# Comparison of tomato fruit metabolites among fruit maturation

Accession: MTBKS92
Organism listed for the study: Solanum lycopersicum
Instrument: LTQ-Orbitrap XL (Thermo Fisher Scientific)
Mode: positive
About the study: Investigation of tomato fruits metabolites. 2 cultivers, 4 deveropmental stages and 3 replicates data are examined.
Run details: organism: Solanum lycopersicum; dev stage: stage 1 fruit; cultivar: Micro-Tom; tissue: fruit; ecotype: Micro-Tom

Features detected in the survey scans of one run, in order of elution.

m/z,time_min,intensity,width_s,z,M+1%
102.091,1.88,4.1e5,10,-,-
121.122,1.91,4.2e5,21,-,-
277.092,1.94,3.9e5,14,1,12
115.039,1.94,3.0e5,14,1,4
452.176,2.00,2.3e6,15,1,19
325.113,2.00,4.4e5,15,1,13
177.102,2.25,8.6e5,9,-,-
177.102,2.39,1.7e6,8,-,-
160.076,2.54,3.9e6,11,1,10
177.102,2.54,3.1e6,14,1,11
120.081,2.54,4.3e5,4,-,-
120.081,2.61,2.1e6,4,-,-
166.086,2.63,1.5e7,5,1,10
422.166,2.65,3.4e5,25,1,20
120.081,2.71,4.9e6,11,1,0
166.086,2.74,2.3e7,15,1,10
121.084,2.74,4.3e5,18,1,4
120.081,2.76,4.8e6,7,1,0
121.122,2.83,4.4e5,20,-,-
120.081,2.85,3.3e6,7,-,-
167.090,2.90,9.1e5,7,-,-
310.150,3.23,2.9e5,25,1,12
103.112,3.65,3.1e5,166,-,-
121.122,3.68,5.5e5,53,1,7
102.091,3.71,4.9e5,33,-,-
102.091,3.81,4.6e5,12,-,-
121.122,3.84,5.1e5,12,-,-
220.118,3.87,5.7e5,27,1,10
121.122,4.07,5.1e5,16,-,-
102.091,4.23,5.0e5,35,-,-
103.112,4.23,3.0e5,148,-,-
195.088,4.26,3.2e5,1262,-,-
102.091,4.56,5.0e5,10,-,-
102.091,4.92,5.6e5,20,-,-
248.149,4.95,3.6e5,27,1,11
631.198,5.11,5.8e5,18,1,27
382.171,5.24,7.0e5,22,1,17
102.091,5.24,5.2e5,16,-,-
220.118,5.24,3.8e5,22,1,9
102.091,5.47,5.5e5,11,-,-
204.087,5.59,5.5e5,20,1,9
193.134,5.64,4.3e5,13,1,12
121.122,5.64,4.0e5,20,-,-
102.091,5.68,5.1e5,14,-,-
121.122,6.00,3.7e5,39,-,-
284.197,6.02,1.7e6,21,1,15
102.091,6.02,5.1e5,27,-,-
189.074,6.02,4.1e5,5,-,-
188.071,6.11,7.6e6,8,-,-
146.060,6.20,3.1e5,19,1,11
205.097,6.23,2.2e7,18,1,12
188.071,6.23,9.7e6,12,1,12
409.187,6.23,2.9e6,15,1,25
446.250,6.39,5.6e5,24,1,22
251.139,6.43,1.0e6,13,1,14
102.091,6.48,4.9e5,19,-,-
207.149,6.54,3.0e5,16,1,14
165.167,6.60,3.4e5,9,2,21
329.327,6.60,3.3e5,15,1,18
156.654,6.60,2.9e5,15,2,19
240.171,6.79,6.0e5,15,1,14
102.091,6.79,5.8e5,26,-,-
121.122,6.79,3.2e5,233,-,-
444.207,6.85,3.3e5,19,1,18
416.239,6.91,9.1e5,31,1,19
422.202,7.10,2.1e6,25,1,19
144.081,7.10,3.9e5,6,-,-
405.175,7.10,3.4e5,27,1,16
298.097,7.13,6.0e5,13,1,11
207.102,7.13,2.9e5,24,1,11
144.081,7.21,5.4e6,9,-,-
161.107,7.21,3.4e6,12,-,-
161.107,7.31,3.5e6,15,1,11
145.084,7.31,6.1e5,6,1,6
144.081,7.33,5.7e6,10,1,10
144.081,7.40,4.2e6,9,1,14
254.186,7.44,1.8e6,15,1,14
309.144,7.51,1.1e6,19,1,16
444.207,7.54,1.2e6,16,1,19
584.219,7.54,4.0e5,12,1,23
406.207,7.62,5.0e5,17,1,21
346.132,7.74,3.7e5,25,1,18
102.091,7.80,5.8e5,23,-,-
416.239,7.89,1.2e6,25,1,21
631.198,7.92,7.0e5,12,1,28
102.091,7.94,5.9e5,13,-,-
102.091,8.10,6.0e5,21,-,-
444.207,8.10,3.4e5,17,1,18
405.175,8.17,3.2e5,27,1,20
323.160,8.20,3.9e5,17,1,14
180.087,8.20,3.0e5,21,1,7
282.155,8.23,5.6e5,15,1,13
372.213,8.36,1.2e6,13,1,19
102.091,8.36,6.9e5,22,-,-
266.162,8.51,8.1e5,14,2,31
531.318,8.51,4.9e5,12,1,30
464.176,8.63,1.4e6,17,1,20
225.112,8.69,3.1e5,11,-,-
450.197,8.78,1.6e6,15,1,20
405.175,8.78,5.4e5,15,1,19
225.112,8.78,4.0e5,7,1,11
422.202,8.78,3.9e5,17,1,18
207.102,8.78,3.2e5,9,1,11
387.165,8.78,3.1e5,17,1,23
102.091,8.84,7.2e5,26,-,-
462.233,8.97,1.1e6,13,1,23
445.207,8.97,5.6e5,13,1,22
265.143,8.97,4.6e5,13,1,17
427.196,8.97,3.7e5,13,1,23
370.171,9.14,6.2e5,15,1,16
335.134,9.17,9.4e5,15,1,16
210.160,9.19,7.3e5,13,1,13
344.134,9.24,5.6e6,16,1,16
293.150,9.24,4.7e6,13,1,15
480.171,9.38,3.5e6,14,1,20
325.113,9.38,3.4e5,14,1,11
102.091,9.44,5.8e5,25,-,-
102.091,9.66,6.3e5,18,-,-
265.155,9.77,3.7e6,14,1,14
102.091,9.95,6.2e5,13,-,-
102.091,10.08,6.2e5,31,-,-
398.202,10.08,3.2e5,23,1,18
984.356,10.11,5.9e5,10,1,46
209.117,10.18,7.2e5,8,-,-
163.039,10.18,3.1e5,8,-,-
822.303,10.24,4.2e5,12,1,38
163.039,10.27,2.0e6,5,-,-
406.207,10.39,5.7e6,19,1,20
209.117,10.39,3.7e6,12,1,12
760.302,10.39,3.2e5,15,1,36
355.102,10.47,3.0e7,19,1,18
163.039,10.47,4.8e6,17,1,10
372.129,10.47,4.0e6,16,1,16
209.117,10.47,3.1e6,10,-,-
726.224,10.47,2.1e6,16,1,33
420.186,10.59,5.9e6,12,1,19
438.233,10.66,3.9e5,13,1,21
323.160,10.68,1.8e6,12,1,17
194.081,10.76,5.8e5,13,-,-
436.181,10.79,1.0e6,13,1,20
145.050,10.79,4.7e5,45,-,-
295.165,10.79,3.1e5,12,1,15
353.144,10.85,6.6e5,16,1,14
568.260,10.85,3.5e5,21,1,28
370.171,10.88,1.5e6,16,1,16
335.134,10.88,7.9e5,16,1,16
406.207,10.94,1.0e6,14,1,20
209.117,10.94,7.3e5,12,1,13
354.176,11.00,1.2e6,13,1,15
102.091,11.06,6.3e5,11,-,-
404.155,11.15,6.3e5,13,1,19
102.091,11.15,5.7e5,8,-,-
225.076,11.15,4.0e5,13,1,13
168.654,11.31,4.4e5,5,2,16
177.167,11.36,2.7e6,4,-,-
445.182,11.40,4.9e5,13,1,21
353.327,11.43,4.7e6,13,1,20
168.654,11.43,2.4e6,15,2,20
203.223,11.43,9.6e5,13,1,10
177.669,11.43,9.5e5,15,-,-
160.141,11.43,6.5e5,12,2,20
151.112,11.43,5.4e5,15,1,12
195.065,11.47,9.9e5,14,1,10
357.118,11.47,5.2e5,14,1,15
374.144,11.47,3.0e5,15,1,16
407.210,11.54,6.6e5,24,1,6
387.201,11.61,7.6e5,17,1,21
355.343,11.67,4.4e5,17,1,19
355.102,11.69,7.0e5,16,1,18
178.175,11.69,5.8e5,14,2,22
207.138,11.69,3.3e5,16,1,14
400.218,11.72,1.6e6,12,1,16
372.129,11.72,6.4e5,16,1,14
307.165,11.72,3.3e5,11,1,18
406.207,11.75,3.4e6,24,-,-
227.128,11.75,1.7e6,23,1,13
389.181,11.75,6.7e5,13,1,19
102.091,11.75,6.2e5,19,-,-
102.091,11.89,6.1e5,15,-,-
168.654,11.94,4.4e5,17,-,-
225.149,11.94,3.0e5,14,1,11
404.228,11.94,2.9e5,14,1,20
232.191,11.97,3.9e5,12,1,13
102.091,12.06,6.2e5,5,-,-
225.076,12.17,4.6e5,13,1,13
102.091,12.21,6.1e5,18,-,-
773.213,12.21,4.0e5,11,1,36
540.228,12.43,3.3e5,11,1,24
408.223,12.49,9.8e5,23,1,19
194.081,12.52,5.2e5,9,1,11
307.176,12.55,1.8e6,12,1,16
596.218,12.63,3.6e5,11,1,28
229.143,12.66,4.2e5,23,-,-
464.176,12.78,2.7e6,13,1,21
295.102,12.81,4.3e5,13,1,12
102.091,12.91,6.5e5,26,-,-
434.202,13.10,1.6e6,13,1,21
102.091,13.28,6.3e5,22,-,-
492.186,13.34,5.9e5,11,1,25
474.176,13.34,5.5e5,11,1,28
412.218,13.47,1.1e6,11,1,17
230.102,13.56,6.6e5,13,-,-
194.081,13.56,5.3e5,13,-,-
145.050,13.56,4.1e5,32,1,7
321.192,13.59,4.1e5,13,1,15
102.091,13.65,6.4e5,30,-,-
258.170,13.71,4.4e5,21,1,13
420.223,13.75,5.9e5,21,1,20
368.155,13.93,1.1e6,13,1,16
127.039,14.02,3.2e5,121,-,-
492.186,14.11,3.8e5,13,1,25
102.091,14.30,6.4e5,17,-,-
422.202,14.37,7.1e5,13,1,16
102.091,14.52,6.1e5,11,-,-
374.145,14.55,5.1e5,11,1,18
102.091,14.71,5.5e5,13,-,-
420.223,15.16,1.2e6,34,1,19
258.170,15.16,6.3e5,40,1,13
189.127,15.19,5.9e5,8,1,13
490.228,15.22,1.7e6,11,1,24
473.202,15.22,6.3e5,11,1,22
430.255,15.28,9.4e5,13,1,22
378.176,15.32,3.5e5,13,1,17
361.149,15.32,3.3e5,13,1,18
102.091,15.38,5.6e5,16,-,-
291.097,15.43,1.8e6,14,1,14
377.041,15.43,2.9e5,1434,1,13
102.091,15.58,6.3e5,29,-,-
473.202,15.61,3.5e5,13,1,23
268.202,15.92,8.5e5,14,1,16
102.091,15.97,5.5e5,18,-,-
230.102,16.00,6.4e5,45,-,-
354.176,16.06,3.0e5,16,1,16
102.091,16.25,5.6e5,15,-,-
145.050,16.28,3.4e5,43,-,-
414.233,16.28,3.4e5,13,1,19
743.203,16.58,4.5e6,11,1,35
611.161,16.58,4.5e5,11,1,26
268.202,16.67,4.3e6,14,1,14
444.223,16.69,4.3e5,13,1,25
427.196,16.69,3.2e5,12,1,20
296.270,16.72,3.5e5,13,1,19
148.638,16.72,3.2e5,15,-,-
695.365,16.83,2.2e6,10,1,41
538.228,16.94,7.9e5,10,1,26
194.081,16.97,3.5e5,37,1,12
611.161,17.00,3.3e5,11,1,29
102.091,17.06,5.1e5,13,-,-
446.181,17.12,1.2e6,13,1,23
284.128,17.12,6.3e5,13,1,18
304.248,17.12,3.1e5,22,1,19
102.091,17.21,5.1e5,10,-,-
462.176,17.27,3.2e5,12,1,23
400.244,17.30,3.2e6,14,1,20
436.218,17.38,1.2e6,12,1,20
102.091,17.55,5.4e5,31,-,-
611.160,17.61,2.0e7,11,1,30
303.050,17.61,1.6e6,11,1,15
465.103,17.61,8.7e5,11,1,21
1221.315,17.63,4.0e5,10,1,58
434.238,17.77,3.2e5,21,1,23
727.208,17.96,1.2e6,11,1,36
476.191,18.02,1.6e6,11,1,26
314.139,18.02,5.1e5,11,1,18
312.123,18.05,3.0e5,11,1,17
102.091,18.17,5.1e5,26,-,-
506.202,18.36,3.1e5,11,1,27
102.091,18.53,4.8e5,8,-,-
644.320,18.56,1.8e6,12,2,65
814.458,18.56,8.0e5,10,1,44
102.091,18.79,4.7e5,35,-,-
918.506,19.14,7.5e5,9,1,47
298.285,19.30,3.9e5,15,1,20
102.091,19.42,4.8e5,39,-,-
595.166,19.45,4.7e6,10,1,30
538.228,19.45,4.6e5,10,1,29
287.055,19.45,4.0e5,10,1,19
534.291,19.59,6.9e5,11,2,54
594.400,19.59,6.5e5,11,1,38
1050.548,19.59,3.4e5,11,1,54
918.506,20.63,3.9e5,11,1,45
900.495,20.66,1.9e6,11,1,53
102.091,20.66,4.9e5,55,-,-
563.294,20.81,6.6e5,11,2,54
1108.554,20.81,3.8e5,11,1,57
634.395,20.81,3.1e5,9,1,40
652.406,20.84,1.1e6,13,1,39
644.320,20.90,5.6e6,11,2,66
814.458,20.90,2.7e6,11,1,46
295.102,20.90,1.1e6,22,1,11
916.490,20.90,1.1e6,15,1,45
457.155,20.90,1.0e6,22,1,19
1270.607,20.90,7.2e5,11,1,60
1034.553,20.99,4.9e5,12,1,65
1050.548,21.02,1.3e6,14,1,57
594.400,21.10,2.8e6,19,1,35
534.291,21.10,2.3e6,21,2,58
543.296,21.13,3.0e5,12,2,58
457.207,21.16,3.5e5,12,1,23
102.056,21.44,6.1e5,11,-,-
102.056,21.51,1.7e6,7,-,-
102.168,21.51,8.4e5,7,-,-
102.056,21.59,2.9e6,4,-,-
918.505,21.63,5.4e7,14,1,51
594.400,21.63,1.5e7,12,1,36
432.347,21.63,4.0e6,12,1,30
102.056,21.63,3.8e6,10,-,-
468.270,21.63,3.7e6,12,2,49
325.113,21.63,2.8e6,12,1,12
756.453,21.63,2.0e6,10,1,44
102.168,21.63,1.9e6,9,-,-
163.060,21.63,1.1e6,9,1,6
102.279,21.63,5.7e5,11,-,-
145.050,21.63,4.1e5,17,1,6
919.008,21.63,3.5e5,9,1,21
102.091,21.65,4.7e5,22,-,-
378.730,21.65,3.8e5,12,2,38
918.473,21.67,4.4e5,16,1,44
102.168,21.69,1.4e6,7,-,-
457.207,21.69,7.4e5,12,1,24
102.091,21.71,4.7e5,16,-,-
610.395,21.77,5.2e5,9,1,34
542.288,21.77,4.9e5,9,2,49
534.291,21.86,5.1e5,10,2,53
1050.548,21.88,3.2e5,11,1,52
572.299,21.91,3.9e5,10,2,61
230.102,22.11,3.1e5,38,1,13
888.495,22.14,6.4e5,13,1,47
102.091,22.26,5.2e5,27,-,-
902.511,22.45,8.4e5,9,1,49
578.405,22.45,5.4e5,13,1,39
102.091,22.45,4.8e5,24,-,-
652.405,22.57,9.2e6,11,1,38
563.294,22.57,7.3e6,11,2,57
295.102,22.57,2.0e6,9,1,13
457.155,22.57,1.5e6,11,1,19
325.113,22.57,8.7e5,14,1,14
473.754,22.57,4.6e5,9,2,46
554.780,22.57,3.2e5,9,2,58
1108.553,22.59,3.7e6,11,1,58
490.353,22.59,1.6e6,9,1,31
814.459,22.59,3.1e5,9,1,39
163.060,22.59,2.9e5,12,1,8
576.389,22.68,3.8e5,10,1,36
900.495,22.70,4.0e6,10,1,53
951.479,22.83,1.4e6,11,1,51
968.506,22.83,4.5e5,11,1,49
578.405,22.89,5.2e6,11,1,36
526.293,22.89,4.0e6,11,2,54
1034.553,22.89,1.5e6,11,1,54
295.102,22.89,1.3e6,11,1,11
457.155,22.89,1.1e6,11,1,17
416.352,22.89,9.1e5,11,1,27
1052.564,22.89,4.4e5,11,1,56
596.416,22.89,3.0e5,11,1,33
535.299,22.91,3.0e5,11,2,54
102.091,22.99,4.5e5,23,-,-
740.458,23.03,3.2e5,14,1,45
679.297,23.06,7.7e5,11,1,39
555.296,23.21,2.6e6,11,2,58
636.411,23.21,2.4e6,9,1,38
474.358,23.21,4.9e5,9,1,29
1110.570,23.21,3.1e5,9,1,51
295.102,23.24,5.9e5,15,1,12
457.155,23.24,5.1e5,13,1,18
937.500,23.26,9.9e5,11,1,46
1046.553,23.33,5.2e5,13,1,56
532.293,23.33,4.7e5,13,2,57
590.405,23.33,3.6e5,11,1,36
466.264,23.46,2.1e6,12,1,22
102.091,23.98,4.2e5,10,-,-
235.180,24.11,2.7e6,1413,1,15
810.415,24.14,5.8e5,881,2,89
102.091,24.14,4.2e5,36,-,-
624.323,24.24,3.2e5,10,2,68
952.511,24.24,3.2e5,12,1,48
388.175,24.27,2.9e5,12,1,20
540.291,24.38,4.1e5,12,2,54
1062.548,24.38,3.1e5,10,1,53
690.344,24.41,1.9e6,12,2,69
906.506,24.41,1.1e6,12,1,47
1362.654,24.41,1.1e6,12,1,71
415.321,24.41,3.9e5,12,1,32
744.453,24.41,3.2e5,12,1,45
871.469,24.41,3.2e5,22,1,45
634.395,24.48,9.5e5,12,1,36
554.288,24.51,7.5e5,12,2,54
1090.543,24.51,5.1e5,12,1,60
873.485,24.61,3.9e5,19,1,48
900.495,24.61,3.8e5,12,1,46
102.091,24.64,4.1e5,119,-,-
674.335,24.64,3.7e5,22,2,41
673.833,24.71,4.5e5,22,-,-
114.838,24.71,4.3e5,5,-,-
163.060,24.75,5.2e5,6,1,7
576.389,24.77,2.5e7,11,1,36
1032.537,24.77,2.0e7,13,1,55
525.286,24.77,1.6e7,13,2,57
414.337,24.77,3.9e6,10,1,27
114.727,24.77,1.4e6,15,-,-
